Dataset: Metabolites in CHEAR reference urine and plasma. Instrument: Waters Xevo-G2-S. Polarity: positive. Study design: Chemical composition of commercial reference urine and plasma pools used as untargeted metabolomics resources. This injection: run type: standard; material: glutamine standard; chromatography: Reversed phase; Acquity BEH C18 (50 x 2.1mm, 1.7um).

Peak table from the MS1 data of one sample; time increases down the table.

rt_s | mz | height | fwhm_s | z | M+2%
146 | 275.056 | 7.6e2 | 10 | - | -
146 | 236.059 | 6.6e2 | 13 | - | -
146 | 252.017 | 5.8e2 | 9 | - | -
146 | 159.969 | 4.9e2 | 9 | - | -
146 | 289.999 | 4.8e2 | 10 | - | -
146 | 390.040 | 4.7e2 | 9 | - | -
146 | 273.018 | 4.4e2 | 8 | - | -
146 | 303.893 | 3.1e2 | 6 | - | -
146 | 112.016 | 2.8e2 | 10 | - | -
146 | 84.960 | 2.7e2 | 15 | - | -
146 | 393.210 | 2.6e2 | 10 | - | -
147 | 1111.481 | 1.4e3 | 9 | - | -
147 | 254.062 | 1.4e3 | 25 | - | -
147 | 1113.538 | 1.2e3 | 5 | - | -
147 | 579.287 | 7.1e2 | 4 | - | -
147 | 1133.559 | 6.0e2 | 17 | - | -
147 | 184.027 | 5.0e2 | 5 | - | -
147 | 280.090 | 4.5e2 | 13 | - | -
147 | 559.273 | 4.0e2 | 10 | - | -
147 | 1133.482 | 3.7e2 | 9 | - | -
147 | 128.060 | 3.4e2 | 9 | - | -
147 | 261.133 | 3.0e2 | 11 | - | -
147 | 96.960 | 2.4e2 | 34 | - | -
148 | 118.082 | 7.7e2 | 9 | - | -
148 | 274.023 | 7.1e2 | 9 | - | -
148 | 1134.542 | 5.0e2 | 10 | - | -
148 | 269.981 | 4.2e2 | 14 | - | -
148 | 391.073 | 4.2e2 | 21 | - | -
148 | 171.152 | 3.9e2 | 21 | - | -
148 | 172.963 | 2.8e2 | 10 | - | -
148 | 276.048 | 2.6e2 | 5 | - | -
148 | 582.106 | 2.4e2 | 9 | - | -
148 | 184.531 | 2.1e2 | 6 | - | -
148 | 601.019 | 1.9e2 | 8 | - | -
149 | 559.295 | 4.6e2 | 10 | - | -
149 | 396.988 | 3.6e2 | 11 | - | -
149 | 130.973 | 2.8e2 | 10 | - | -
149 | 178.112 | 2.7e2 | 8 | - | -
149 | 145.067 | 2.7e2 | 9 | - | -
149 | 194.520 | 2.6e2 | 13 | - | -
